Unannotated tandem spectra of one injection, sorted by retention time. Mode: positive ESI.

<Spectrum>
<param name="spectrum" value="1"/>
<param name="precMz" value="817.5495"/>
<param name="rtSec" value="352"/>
<MZ>163.1105 179.1055 184.0728 219.1741 336.1956 470.2250 526.2900 554.3621 576.2711 582.3514 619.4683 619.4870 632.3342 688.3992 744.4732 758.4776 789.5381 817.5458</MZ>
<y>0.020 0.026 0.082 0.224 0.027 0.067 0.042 0.023 0.035 0.024 0.047 0.022 0.033 0.108 0.020 0.035 0.021 1.000</y>
</Spectrum>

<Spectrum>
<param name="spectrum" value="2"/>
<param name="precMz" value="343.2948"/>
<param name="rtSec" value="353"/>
<MZ>86.0968 124.9992 184.0728 185.0764 236.2355 256.2622 264.2676 265.2722 327.0768</MZ>
<y>0.066 0.100 1.000 0.027 0.057 0.066 0.833 0.124 0.048</y>
</Spectrum>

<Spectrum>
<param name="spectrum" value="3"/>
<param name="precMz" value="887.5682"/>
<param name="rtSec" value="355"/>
<MZ>184.0725 185.0768 341.3050 583.3303 603.5369 627.5358 703.5770 704.5797 887.5704</MZ>
<y>0.301 0.045 0.114 0.024 0.049 1.000 0.062 0.338 0.420</y>
</Spectrum>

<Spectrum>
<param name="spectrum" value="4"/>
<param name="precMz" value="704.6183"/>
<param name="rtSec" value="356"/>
<MZ>86.0972 124.9993 184.0724 185.0746 686.5673 702.3115</MZ>
<y>0.028 0.065 1.000 0.424 0.093 0.044</y>
</Spectrum>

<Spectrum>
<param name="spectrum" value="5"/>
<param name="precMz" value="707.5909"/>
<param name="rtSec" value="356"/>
<MZ>125.0001 184.0729 185.0751 186.0769 187.0801 689.5715 704.5842 707.5863</MZ>
<y>0.019 0.335 0.189 0.155 0.041 0.010 0.008 1.000</y>
</Spectrum>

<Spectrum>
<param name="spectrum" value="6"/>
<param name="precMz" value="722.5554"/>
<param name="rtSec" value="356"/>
<MZ>184.0718 185.0749 264.2688 280.2628 346.0106 462.7956 502.4988 503.5048 520.5097 521.5114 638.4244 682.4495 683.4504 684.0074 693.0125 693.5151 720.2357 722.5485</MZ>
<y>0.023 0.007 0.009 0.031 0.009 0.016 0.113 0.026 0.095 0.028 0.011 0.030 0.011 0.009 0.087 0.046 0.008 1.000</y>
</Spectrum>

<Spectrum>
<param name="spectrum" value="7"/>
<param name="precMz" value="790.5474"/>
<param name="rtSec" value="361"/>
<MZ>86.0973 146.9811 184.0724 369.3510 404.3886 502.3312 585.4919 599.5080 607.4694 649.5221 703.5723 731.4632 777.4882 778.5391 782.5686 790.5374</MZ>
<y>0.007 0.007 0.098 0.044 0.015 0.006 0.008 0.006 0.134 0.008 0.008 0.132 0.008 0.006 0.024 1.000</y>
</Spectrum>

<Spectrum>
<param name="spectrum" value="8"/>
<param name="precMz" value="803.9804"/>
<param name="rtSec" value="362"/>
<MZ>146.9814 184.0733 465.2390 599.5037 619.4692 620.4751 621.4866 745.4794 801.9534</MZ>
<y>0.101 0.041 0.025 0.146 0.021 0.022 0.831 1.000 0.022</y>
</Spectrum>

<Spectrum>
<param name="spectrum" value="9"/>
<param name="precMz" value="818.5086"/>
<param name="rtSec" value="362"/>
<MZ>146.9822 162.9543 184.0725 599.5052 621.4886 635.4404 635.4606 745.4796 759.4380 804.5483 815.8922 818.5076</MZ>
<y>0.032 0.043 1.000 0.092 0.295 0.055 0.027 0.116 0.582 0.113 0.028 0.819</y>
</Spectrum>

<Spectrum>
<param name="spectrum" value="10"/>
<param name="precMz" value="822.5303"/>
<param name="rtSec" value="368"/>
<MZ>162.9540 184.0730 198.0905 262.0489 639.4510 639.4941 639.5115 761.4601 762.4583 762.5572 763.4567 763.5109 792.5564 804.5504 816.5535 819.9652 822.5364</MZ>
<y>0.005 0.185 0.006 0.007 0.006 0.009 0.007 0.009 0.017 0.007 0.146 0.008 0.006 0.038 0.008 0.006 1.000</y>
</Spectrum>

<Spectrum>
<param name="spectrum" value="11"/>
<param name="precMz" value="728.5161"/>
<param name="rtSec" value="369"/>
<MZ>86.0968 146.9815 184.0727 523.4741 544.5073 545.4554 545.5095 668.5004 669.4485 669.5024 726.1774 728.5231</MZ>
<y>0.005 0.041 0.037 0.056 0.015 0.108 0.072 0.015 0.240 0.162 0.005 1.000</y>
</Spectrum>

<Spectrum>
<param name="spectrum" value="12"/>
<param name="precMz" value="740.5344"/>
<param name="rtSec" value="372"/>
<MZ>184.0728 556.5062 557.5097 599.5036 680.5037 681.5034</MZ>
<y>0.402 0.027 0.127 1.000 0.022 0.200</y>
</Spectrum>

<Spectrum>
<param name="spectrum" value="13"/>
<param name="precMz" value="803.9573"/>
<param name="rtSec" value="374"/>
<MZ>86.0973 146.9808 184.0722 313.2740 489.2401 599.5088 621.4865 743.1057 745.4786 782.5696 783.5771 784.5796 801.9452 801.9767 802.0042</MZ>
<y>0.023 0.086 0.243 0.038 0.025 0.109 0.916 0.022 1.000 0.051 0.037 0.027 0.024 0.031 0.027</y>
</Spectrum>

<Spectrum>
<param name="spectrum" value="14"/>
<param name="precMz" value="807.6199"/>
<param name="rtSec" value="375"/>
<MZ>86.0973 124.9997 184.0726 185.0749 497.3434 804.9761</MZ>
<y>0.033 0.075 1.000 0.408 0.020 0.114</y>
</Spectrum>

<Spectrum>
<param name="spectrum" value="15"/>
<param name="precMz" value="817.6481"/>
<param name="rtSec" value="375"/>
<MZ>86.0966 124.9999 184.0727 185.0760 198.0879 478.3278 550.3322 634.4877 645.4835 746.5718 758.4755 759.5758 769.4825 804.5570 805.5601 806.5697 807.5764 817.6442</MZ>
<y>0.041 0.023 0.350 0.077 0.031 0.012 0.024 0.039 0.021 0.095 0.015 0.021 0.025 0.015 0.020 0.161 0.113 1.000</y>
</Spectrum>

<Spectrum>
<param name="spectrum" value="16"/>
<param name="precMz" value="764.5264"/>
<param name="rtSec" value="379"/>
<MZ>184.0721 579.5347 623.5042 764.5283</MZ>
<y>0.055 0.223 1.000 0.802</y>
</Spectrum>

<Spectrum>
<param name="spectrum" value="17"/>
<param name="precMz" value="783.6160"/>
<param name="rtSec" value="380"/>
<MZ>86.0967 124.9990 184.0720 185.0741 497.3422 781.0519</MZ>
<y>0.033 0.073 1.000 0.403 0.023 0.097</y>
</Spectrum>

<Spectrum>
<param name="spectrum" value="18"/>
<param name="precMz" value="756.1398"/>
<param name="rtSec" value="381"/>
<MZ>184.0732 185.0764 754.1227</MZ>
<y>1.000 0.061 0.027</y>
</Spectrum>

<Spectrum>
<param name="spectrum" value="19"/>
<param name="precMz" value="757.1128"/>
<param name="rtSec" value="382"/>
<MZ>184.0732 185.0763 755.1529</MZ>
<y>1.000 0.090 0.022</y>
</Spectrum>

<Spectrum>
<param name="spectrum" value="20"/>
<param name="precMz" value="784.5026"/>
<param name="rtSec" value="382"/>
<MZ>124.9998 184.0734 185.0764 186.0779 782.0488</MZ>
<y>0.036 1.000 0.391 0.159 0.058</y>
</Spectrum>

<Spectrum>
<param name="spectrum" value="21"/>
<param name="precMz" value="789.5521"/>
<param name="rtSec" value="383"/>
<MZ>184.0732 185.0774 313.2751 478.2623 478.3291 479.3274 502.3306 503.3348 526.3281 527.3346 533.3007 575.5013 600.5095 649.4235 661.4217 661.9250 785.5900 789.5446</MZ>
<y>0.069 0.018 0.011 0.012 0.127 0.011 0.076 0.014 0.090 0.011 0.014 0.039 0.011 0.013 0.064 0.043 0.013 1.000</y>
</Spectrum>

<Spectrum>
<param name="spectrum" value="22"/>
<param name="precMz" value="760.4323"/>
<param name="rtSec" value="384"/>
<MZ>86.0973 124.9996 184.0728 185.0755 186.0774 758.1298</MZ>
<y>0.025 0.059 1.000 0.568 0.314 0.085</y>
</Spectrum>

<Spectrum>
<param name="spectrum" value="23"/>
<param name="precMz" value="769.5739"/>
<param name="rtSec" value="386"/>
<MZ>146.9815 184.0726 185.0753 186.0771 478.3286 502.3294 575.5037 579.5342 580.5377 597.4849 598.4881 600.5077 628.5316 721.4771 722.4808 752.5541 758.5703 759.5738</MZ>
<y>0.031 0.918 0.118 0.034 0.051 0.136 0.055 0.113 0.951 0.136 0.033 0.025 0.099 0.182 0.040 0.062 1.000 0.265</y>
</Spectrum>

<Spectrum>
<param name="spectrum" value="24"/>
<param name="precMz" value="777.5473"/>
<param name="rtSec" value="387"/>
<MZ>124.9997 184.0726 478.3297 479.3325 496.3371 502.3281 503.3301 521.3008 575.5054 576.5088 637.4202 649.4233 649.9258 664.2714 737.4388 758.5699 775.0482 777.5432</MZ>
<y>0.031 0.169 0.130 0.020 0.019 0.196 0.023 0.014 0.072 0.017 0.014 0.048 0.030 0.020 0.024 0.062 0.013 1.000</y>
</Spectrum>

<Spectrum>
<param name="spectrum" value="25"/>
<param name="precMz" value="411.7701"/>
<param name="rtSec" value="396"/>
<MZ>86.0973 124.9992 163.0153 181.0247 295.1947 313.2051 319.1936 320.1983 321.2083 337.2040 345.2099 346.2128 363.2220 411.7698</MZ>
<y>0.041 0.049 0.069 0.023 0.076 0.026 0.405 0.043 0.051 0.095 1.000 0.120 0.067 0.356</y>
</Spectrum>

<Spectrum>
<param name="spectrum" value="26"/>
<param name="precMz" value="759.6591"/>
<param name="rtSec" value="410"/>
<MZ>124.9991 184.0730 185.0758 758.1385</MZ>
<y>0.024 1.000 0.128 0.021</y>
</Spectrum>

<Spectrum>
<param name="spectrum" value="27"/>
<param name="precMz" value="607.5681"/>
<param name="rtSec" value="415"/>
<MZ>133.0853 239.1504 240.1539 253.2545 261.2185 285.2469 311.2592 313.2727 327.0799 336.2681 338.2831 383.1422 439.2026 495.2654 551.3308 572.4739 590.4875 607.5671</MZ>
<y>0.007 0.034 0.011 0.025 0.015 0.009 0.009 0.012 0.019 0.007 0.008 0.022 0.037 0.164 0.115 0.049 0.021 1.000</y>
</Spectrum>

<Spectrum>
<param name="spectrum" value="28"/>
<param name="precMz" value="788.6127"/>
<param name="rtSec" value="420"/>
<MZ>86.0973 124.9996 184.0728 185.0756 186.0774 786.0680 788.6071</MZ>
<y>0.008 0.020 0.360 0.198 0.098 0.033 1.000</y>
</Spectrum>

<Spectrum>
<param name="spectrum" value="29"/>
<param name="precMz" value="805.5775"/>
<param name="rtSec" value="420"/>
<MZ>184.0726 185.0757 186.0783 443.2621 502.3303 503.3325 504.3466 506.3616 507.3629 521.3027 603.5352 663.4360 663.9431 664.2676 746.5381 765.4752 788.6082 805.5743</MZ>
<y>0.118 0.052 0.022 0.009 0.147 0.025 0.012 0.120 0.020 0.009 0.046 0.043 0.014 0.010 0.021 0.021 0.017 1.000</y>
</Spectrum>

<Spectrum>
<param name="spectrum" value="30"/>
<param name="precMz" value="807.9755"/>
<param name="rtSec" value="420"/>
<MZ>146.9810 184.0725 465.2390 603.5336 625.5164 749.5098 805.9780</MZ>
<y>0.096 0.222 0.022 0.190 0.810 1.000 0.058</y>
</Spectrum>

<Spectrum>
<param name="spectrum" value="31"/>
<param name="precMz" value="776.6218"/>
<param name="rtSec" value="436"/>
<MZ>184.0723 185.0758 294.3151 385.2740 392.2925 508.2823 635.5403 758.5505</MZ>
<y>0.177 0.038 0.036 1.000 0.476 0.034 0.129 0.037</y>
</Spectrum>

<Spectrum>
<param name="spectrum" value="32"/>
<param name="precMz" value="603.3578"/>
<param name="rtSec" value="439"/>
<MZ>81.0707 149.1334 223.0467 262.2502 279.1151 287.2348 321.2825 585.5721 585.5874</MZ>
<y>0.074 0.067 0.082 0.714 0.276 0.093 0.296 1.000 0.400</y>
</Spectrum>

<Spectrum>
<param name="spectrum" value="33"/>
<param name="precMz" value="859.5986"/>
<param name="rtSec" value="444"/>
<MZ>124.9997 146.9817 184.0742 528.3171 610.6014 628.5398 675.5478 676.5375 793.6441 793.6631 800.5194 800.5349 807.6309 808.5878 811.6108 811.6818 833.6467 859.6033</MZ>
<y>0.045 0.019 0.663 0.018 0.019 0.026 0.051 0.124 0.022 0.073 0.087 0.028 0.052 0.022 0.059 0.085 0.015 1.000</y>
</Spectrum>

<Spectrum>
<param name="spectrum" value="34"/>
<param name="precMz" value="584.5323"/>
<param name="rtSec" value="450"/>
<MZ>285.2422 311.2575 313.2730 339.2898 549.4885 567.4988 584.5254</MZ>
<y>0.084 0.097 0.094 0.106 1.000 0.029 0.124</y>
</Spectrum>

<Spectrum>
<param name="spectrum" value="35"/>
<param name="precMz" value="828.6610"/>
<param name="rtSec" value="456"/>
<MZ>184.0718 185.0746 186.0743 198.0862 625.5139 625.5769 645.4812 645.5917 648.6264 666.6373 749.5015 768.5928 769.4977 769.5898 808.5827 810.6022 821.6572 825.9758</MZ>
<y>0.949 0.197 0.067 0.087 0.103 0.166 0.309 0.190 0.429 0.622 0.098 0.151 1.000 0.426 0.065 0.121 0.097 0.084</y>
</Spectrum>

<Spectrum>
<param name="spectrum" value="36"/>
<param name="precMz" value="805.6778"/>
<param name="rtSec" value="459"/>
<MZ>184.0730 592.5967 598.5850 600.5074 612.5706 622.4932 622.6084 736.5652 746.4829 746.6037 773.6472 776.1009 776.5985 787.6816 789.6218 795.6440 805.6777</MZ>
<y>0.186 0.008 0.012 0.010 0.070 0.035 0.032 0.066 0.058 0.091 0.010 0.011 0.007 0.006 0.008 0.019 1.000</y>
</Spectrum>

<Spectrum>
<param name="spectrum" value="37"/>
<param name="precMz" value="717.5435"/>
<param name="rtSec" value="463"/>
<MZ>184.0725 319.1947 321.2107 337.2054 339.2213 349.1993 375.2219 657.4793 699.5656 717.5433</MZ>
<y>0.065 0.095 0.030 0.018 0.007 0.056 0.017 0.140 0.020 1.000</y>
</Spectrum>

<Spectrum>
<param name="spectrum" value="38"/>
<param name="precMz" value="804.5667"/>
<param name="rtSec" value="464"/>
<MZ>184.0722 185.0760 186.0781 237.0787 322.3484 385.2737 420.3245 508.2838 599.5068 621.4858 621.6089 663.5723 745.4785 745.6038 751.4672 761.5439 786.5969 804.5714</MZ>
<y>0.072 0.011 0.008 0.010 0.005 0.185 0.095 0.006 0.007 0.087 0.005 0.031 0.085 0.015 0.005 0.006 0.006 1.000</y>
</Spectrum>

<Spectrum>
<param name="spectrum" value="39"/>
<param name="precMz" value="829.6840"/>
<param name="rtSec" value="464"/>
<MZ>184.0727 310.2898 646.4885 649.6332 667.6400 763.5870 769.5252 770.4888 800.0993 821.6456 822.6588 829.6797</MZ>
<y>0.213 0.006 0.016 0.015 0.029 0.005 0.013 0.023 0.005 0.007 0.005 1.000</y>
</Spectrum>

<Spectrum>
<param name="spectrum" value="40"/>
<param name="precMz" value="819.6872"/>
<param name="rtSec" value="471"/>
<MZ>184.0731 586.5905 604.5985 606.6199 612.6077 626.5906 630.6217 636.6266 750.5795 760.5345 760.6204 766.5459 790.1155 790.6194 809.6581 817.0229 817.0637 819.6961</MZ>
<y>0.130 0.031 0.065 0.013 0.052 0.112 0.060 0.059 0.074 0.012 0.182 0.020 0.099 0.079 0.016 0.012 0.011 1.000</y>
</Spectrum>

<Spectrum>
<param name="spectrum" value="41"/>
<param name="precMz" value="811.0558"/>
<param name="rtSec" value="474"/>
<MZ>184.0725 185.0760 264.2672 265.2710 613.6137 626.5873 627.5884 628.5384 628.5896 630.6182 631.6241 750.5758 751.5804 752.5826 787.6703 792.6722 793.6769 809.0532</MZ>
<y>0.916 0.036 0.128 0.046 0.057 0.117 0.506 0.032 0.387 0.131 0.154 0.066 0.775 1.000 0.064 0.217 0.461 0.042</y>
</Spectrum>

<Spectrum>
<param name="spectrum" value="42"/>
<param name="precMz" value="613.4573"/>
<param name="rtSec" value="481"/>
<MZ>313.2741 314.2769 339.2898 340.2927 578.5238 596.5330 613.4616</MZ>
<y>0.109 0.111 0.089 0.131 1.000 0.025 0.123</y>
</Spectrum>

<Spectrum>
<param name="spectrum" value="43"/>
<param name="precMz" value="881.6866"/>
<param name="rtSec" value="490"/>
<MZ>601.4473 625.4384 640.6012 653.4778 698.6458 764.5917 767.5783 787.5644 822.6176 823.6674 846.6713 852.1497 881.6857</MZ>
<y>0.008 0.006 0.017 0.011 0.010 0.044 0.005 0.009 0.009 0.124 0.009 0.006 1.000</y>
</Spectrum>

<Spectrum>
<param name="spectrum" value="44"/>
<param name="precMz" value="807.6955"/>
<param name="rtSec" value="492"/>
<MZ>184.0727 185.0746 594.6173 600.6084 624.5038 624.5654 624.6273 748.5011 748.5654 748.6202 772.6461 805.0759 807.6943</MZ>
<y>0.026 0.005 0.012 0.008 0.014 0.034 0.082 0.019 0.046 0.214 0.005 0.009 1.000</y>
</Spectrum>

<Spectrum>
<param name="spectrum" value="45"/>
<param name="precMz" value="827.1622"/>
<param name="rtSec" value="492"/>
<MZ>184.0727 185.0769 768.6123 797.6271 809.6949 820.6572 827.1620</MZ>
<y>1.000 0.023 0.029 0.051 0.037 0.020 0.662</y>
</Spectrum>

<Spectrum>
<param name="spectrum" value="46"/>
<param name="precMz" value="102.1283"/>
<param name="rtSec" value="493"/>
<MZ>57.0725 58.0671 60.0469 60.0831 72.0809 74.0981 102.1290</MZ>
<y>0.014 0.152 0.591 0.356 0.017 0.074 1.000</y>
</Spectrum>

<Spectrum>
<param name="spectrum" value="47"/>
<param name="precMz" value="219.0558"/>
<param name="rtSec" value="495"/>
<MZ>54.9879 56.9661 98.9753 116.9858 158.9961 159.0323 177.0066 177.0423 200.9258 203.1435</MZ>
<y>0.032 0.040 1.000 0.041 0.039 0.244 0.028 0.081 0.022 0.088</y>
</Spectrum>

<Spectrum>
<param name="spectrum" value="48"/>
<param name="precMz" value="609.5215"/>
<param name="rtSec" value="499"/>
<MZ>109.1004 149.1327 203.1823 236.2342 237.2397 250.2527 255.2479 305.2822 327.2892 337.2721 355.0701 508.5506 525.3597 573.5838 574.5633 591.5085 591.5921 609.5245</MZ>
<y>0.014 0.021 0.018 0.088 0.096 0.045 0.015 0.031 0.015 0.019 0.020 0.024 0.014 0.057 0.017 0.051 0.486 1.000</y>
</Spectrum>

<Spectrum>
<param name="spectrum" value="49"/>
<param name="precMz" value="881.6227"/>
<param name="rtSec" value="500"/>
<MZ>625.4501 640.6023 653.4752 764.5947 821.7101 823.6667 846.6711 851.6379 878.8618 881.6228</MZ>
<y>0.053 0.131 0.046 0.381 0.135 0.985 0.043 0.047 0.043 1.000</y>
</Spectrum>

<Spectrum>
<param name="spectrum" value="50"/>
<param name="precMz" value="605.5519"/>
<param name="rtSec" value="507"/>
<MZ>95.0858 123.1165 135.1166 236.2362 237.2403 250.2529 252.2680 253.2711 264.2685 265.2715 267.2683 282.2785 283.2833 341.3585 575.5958 587.5952 603.6470 605.5533</MZ>
<y>0.008 0.007 0.008 0.014 0.012 0.009 0.030 0.021 0.276 0.228 0.008 0.040 0.031 0.008 0.022 0.081 0.010 1.000</y>
</Spectrum>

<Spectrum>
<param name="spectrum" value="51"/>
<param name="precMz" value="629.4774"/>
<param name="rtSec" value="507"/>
<MZ>67.0626 159.1145 264.2698 275.2023 293.2100 341.3038 524.4744 627.5911 629.4786</MZ>
<y>0.006 0.009 0.007 0.016 0.103 0.010 0.008 0.009 1.000</y>
</Spectrum>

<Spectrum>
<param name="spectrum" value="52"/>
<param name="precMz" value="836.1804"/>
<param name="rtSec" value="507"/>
<MZ>184.0720 632.6370 633.6368 634.6349 638.6537 652.5983 653.6059 695.6309 762.6337 776.5881 777.5377 777.5946 778.5991 806.6469 807.1390 821.7178 834.6794 836.1797</MZ>
<y>0.037 0.040 0.026 0.018 0.026 0.033 0.131 0.037 0.031 0.026 0.025 0.303 0.018 0.071 0.027 0.021 0.045 1.000</y>
</Spectrum>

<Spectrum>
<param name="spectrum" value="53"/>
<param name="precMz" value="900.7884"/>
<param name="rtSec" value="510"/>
<MZ>86.0972 184.0728 198.0886 575.5020 627.4585 695.6310 717.6144 829.7162 841.6086 897.7708 900.7897</MZ>
<y>0.063 0.087 0.035 0.029 0.055 0.080 0.200 0.059 0.818 0.032 1.000</y>
</Spectrum>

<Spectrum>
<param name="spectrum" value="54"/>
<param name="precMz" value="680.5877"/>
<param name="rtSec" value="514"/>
<MZ>263.2368 369.3510 381.2997 383.3156 407.3152 409.3300 435.3480 463.3762 495.2661 521.4565 547.4760 551.3285 575.5049 603.5339 607.3926 662.5864 663.4553 680.5872</MZ>
<y>0.022 0.092 0.068 0.227 0.235 0.030 0.025 0.016 0.077 0.045 0.028 0.106 0.201 0.039 0.132 0.018 0.409 1.000</y>
</Spectrum>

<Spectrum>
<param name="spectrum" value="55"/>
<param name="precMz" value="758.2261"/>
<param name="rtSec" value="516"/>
<MZ>147.0645 149.0436 184.0724 207.0314 221.0838 266.9982 281.0507 295.1027 299.0609 326.9661 341.0175 355.0703 359.0288 415.0365 429.0891 503.1078 741.1993 758.2235</MZ>
<y>0.016 0.007 0.328 0.012 0.033 0.008 0.154 0.010 0.037 0.015 0.075 0.052 0.015 0.059 0.093 0.134 0.007 1.000</y>
</Spectrum>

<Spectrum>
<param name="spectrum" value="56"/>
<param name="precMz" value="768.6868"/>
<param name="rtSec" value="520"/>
<MZ>88.1118 184.0720 282.2746 310.3097 361.2713 369.3510 476.2924 495.4038 545.4652 579.5217 627.5362 646.6027 667.3280 684.6214 709.5208 721.4726 750.6241 768.6843</MZ>
<y>0.198 0.200 0.012 0.043 0.039 0.028 0.014 0.016 0.022 0.014 0.096 0.017 0.018 0.014 0.081 0.015 0.013 1.000</y>
</Spectrum>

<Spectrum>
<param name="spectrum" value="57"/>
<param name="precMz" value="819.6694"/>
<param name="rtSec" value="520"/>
<MZ>184.0719 185.0745 186.0767 519.3995 520.4083 546.4222 636.5317 636.5637 636.6263 658.6044 661.5375 759.5478 759.5759 760.5391 760.6205 801.7009 802.6605 817.1080</MZ>
<y>1.000 0.313 0.173 0.039 0.079 0.081 0.037 0.040 0.086 0.036 0.048 0.068 0.048 0.142 0.296 0.050 0.116 0.046</y>
</Spectrum>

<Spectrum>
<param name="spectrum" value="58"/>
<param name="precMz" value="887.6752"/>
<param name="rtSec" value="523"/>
<MZ>571.4632 572.4748 574.4910 577.5067 597.4802 598.4918 607.4854 630.4777 631.4319 631.4869 668.6310 792.6168 834.7079 851.7056 852.7159 869.7411 884.7831 887.6774</MZ>
<y>0.009 0.014 0.024 0.014 0.014 0.036 0.011 0.011 0.010 0.018 0.035 0.037 0.010 0.048 0.286 0.007 0.011 1.000</y>
</Spectrum>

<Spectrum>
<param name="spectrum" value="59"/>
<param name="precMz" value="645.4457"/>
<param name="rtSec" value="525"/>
<MZ>262.2508 263.2546 264.2712 265.2711 278.2852 279.2874 289.0968 345.1616 369.3519 437.3409 439.2795 533.3270 589.3826 613.5480 627.5497 627.6283 643.3799 645.4444</MZ>
<y>0.019 0.015 0.007 0.008 0.006 0.007 0.006 0.010 0.023 0.007 0.015 0.012 0.016 0.006 0.007 0.014 0.006 1.000</y>
</Spectrum>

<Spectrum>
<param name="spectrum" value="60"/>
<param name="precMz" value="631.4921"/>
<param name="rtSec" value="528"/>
<MZ>71.0879 135.1163 263.1624 263.2566 275.2001 293.2109 294.2108 613.4818 613.5960 631.4940</MZ>
<y>0.005 0.007 0.008 0.007 0.011 0.130 0.018 0.006 0.022 1.000</y>
</Spectrum>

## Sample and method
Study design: Pregnant sheep were exposed to three doses of bisphenol A (BPA) during gestation, and plasma lipid profiles were compared with untreated controls. The aim is to test whether gestational BPA exposure alters circulating free fatty acids and causes dyslipidemia.
Run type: pooled QC
Data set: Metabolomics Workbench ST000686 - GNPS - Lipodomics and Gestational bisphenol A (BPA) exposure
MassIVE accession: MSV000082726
